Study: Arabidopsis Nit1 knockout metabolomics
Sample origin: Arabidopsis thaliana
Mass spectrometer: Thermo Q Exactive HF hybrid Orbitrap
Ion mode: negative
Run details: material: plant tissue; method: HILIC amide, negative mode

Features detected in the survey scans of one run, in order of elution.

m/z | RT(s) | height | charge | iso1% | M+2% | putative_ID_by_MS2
609.1741 | 82 | 5.4e6 | 1 | 35 | - |
200.0196 | 82 | 4.7e6 | - | - | - |
367.0786 | 83 | 3.0e7 | 1 | 16 | - |
380.0990 | 83 | 2.0e7 | 1 | 20 | 2 |
340.0595 | 83 | 2.0e7 | 1 | 15 | 29 |
61.9870 | 83 | 5.9e6 | - | - | - |
367.0672 | 83 | 4.2e6 | 1 | 18 | - |
430.0630 | 83 | 1.0e7 | 1 | 17 | 4 |
413.0730 | 83 | 7.0e6 | 1 | 18 | 4 |
451.0289 | 83 | 4.6e6 | 1 | 17 | 33 |
403.0441 | 83 | 4.1e6 | 1 | 15 | 31 |
591.1729 | 84 | 9.0e6 | 1 | 32 | 8 | C28H31O14-
254.9818 | 85 | 4.0e6 | 1 | 6 | 2 | C6H7O9S-
100.9324 | 89 | 4.3e6 | - | - | - |
82.9529 | 93 | 6.0e6 | - | - | - |
115.0025 | 94 | 4.1e6 | - | - | - |
82.9529 | 96 | 9.4e6 | - | - | - |
115.0026 | 97 | 4.6e6 | - | - | - |
84.9500 | 97 | 3.8e6 | - | - | - |
84.9499 | 98 | 4.8e6 | - | - | - |
82.9529 | 98 | 1.2e7 | - | - | - |
82.9529 | 99 | 1.2e7 | - | - | - |
134.8642 | 99 | 3.9e6 | - | - | - |
132.8668 | 100 | 5.5e6 | - | - | - |
82.9529 | 101 | 8.5e6 | - | - | - |
137.0346 | 102 | 3.9e6 | 1 | 7 | 1 |
115.0026 | 108 | 8.4e6 | 1 | 4 | 1 | C4H3O4-
61.9870 | 114 | 3.7e6 | - | - | - |
61.9870 | 115 | 5.5e6 | - | - | - |
371.0843 | 116 | 3.9e6 | 1 | 15 | 8 |
61.9870 | 117 | 5.0e7 | - | - | - |
388.0746 | 118 | 5.6e6 | 1 | 14 | 8 |
193.0348 | 118 | 4.0e6 | 1 | 6 | 2 | C6H9O7-
61.9870 | 120 | 2.9e8 | - | - | - |
61.9869 | 120 | 2.3e8 | - | - | - |
161.9128 | 122 | 4.5e6 | - | - | - |
61.9870 | 122 | 3.7e8 | - | - | - |
480.1365 | 123 | 1.2e7 | 1 | 21 | 4 |
61.9870 | 124 | 4.8e8 | - | - | - |
63.9913 | 126 | 4.4e6 | - | - | - |
61.9870 | 127 | 7.1e8 | - | - | - |
146.9650 | 128 | 7.3e6 | - | - | - |
61.9870 | 130 | 8.4e8 | - | - | - |
448.1829 | 130 | 3.3e7 | 1 | 20 | 4 |
61.9870 | 132 | 8.3e8 | - | - | - |
61.9870 | 133 | 8.6e8 | - | - | - |
248.8936 | 133 | 4.8e6 | - | - | - |
186.9052 | 134 | 5.1e6 | - | - | - |
174.0401 | 134 | 4.9e6 | 1 | 6 | - | C6H8NO5-
61.9870 | 135 | 9.7e8 | - | - | - |
61.9870 | 136 | 1.1e9 | - | - | - |
61.9870 | 137 | 1.1e9 | - | - | - |
61.9870 | 138 | 1.1e9 | - | - | - |
61.9870 | 138 | 1.1e9 | - | - | - |
442.0932 | 140 | 5.1e6 | 1 | 17 | - |
61.9870 | 143 | 1.3e9 | - | - | - |
412.0826 | 144 | 2.0e7 | 1 | 19 | 4 |
63.9912 | 144 | 1.1e7 | - | - | - |
61.9870 | 146 | 1.3e9 | - | - | - |
61.9870 | 147 | 1.3e9 | - | - | - |
61.9870 | 148 | 1.4e9 | - | - | - |
274.1197 | 149 | 3.9e6 | - | - | - |
61.9870 | 150 | 1.4e9 | - | - | - |
61.9870 | 150 | 1.5e9 | - | - | - |
61.9870 | 154 | 1.5e9 | - | - | - |
61.9870 | 154 | 1.5e9 | - | - | - |
448.1829 | 155 | 6.5e6 | 1 | 19 | - |
61.9870 | 156 | 1.5e9 | - | - | - |
146.9650 | 156 | 9.5e6 | - | - | - |
61.9870 | 157 | 1.6e9 | - | - | - |
61.9870 | 160 | 1.7e9 | - | - | - |
63.9912 | 160 | 1.4e7 | - | - | - |
61.9958 | 162 | 2.0e7 | - | - | - |
61.9870 | 164 | 1.7e9 | - | - | - |
61.9870 | 164 | 1.7e9 | - | - | - |
161.9128 | 167 | 1.1e7 | - | - | - |
61.9790 | 167 | 6.9e6 | - | - | - |
61.9784 | 167 | 1.6e7 | - | - | - |
61.9959 | 168 | 2.2e7 | - | - | - |
61.9870 | 170 | 1.9e9 | - | - | - |
63.9912 | 170 | 1.7e7 | - | - | - |
146.9650 | 170 | 1.2e7 | - | - | - |
61.9786 | 172 | 1.5e7 | - | - | - |
61.9780 | 173 | 2.4e7 | - | - | - |
61.9870 | 174 | 1.9e9 | - | - | - |
63.9912 | 174 | 1.6e7 | - | - | - |
412.0824 | 174 | 5.1e6 | 1 | 23 | - |
61.9870 | 175 | 1.9e9 | - | - | - |
448.1101 | 178 | 1.3e8 | 1 | 18 | 4 |
61.9870 | 180 | 1.9e9 | - | - | - |
162.9391 | 180 | 5.2e6 | - | - | - |
61.9870 | 181 | 2.0e9 | - | - | - |
61.9870 | 182 | 2.0e9 | - | - | - |
63.9912 | 184 | 1.7e7 | - | - | - |
448.1829 | 184 | 1.7e7 | 1 | 21 | 4 |
241.9109 | 184 | 1.0e7 | - | - | - |
403.0855 | 184 | 3.8e6 | - | - | - |
61.9964 | 185 | 1.7e7 | - | - | - |
228.0836 | 186 | 4.4e7 | 1 | 5 | - |
61.9870 | 187 | 1.9e9 | - | - | - |
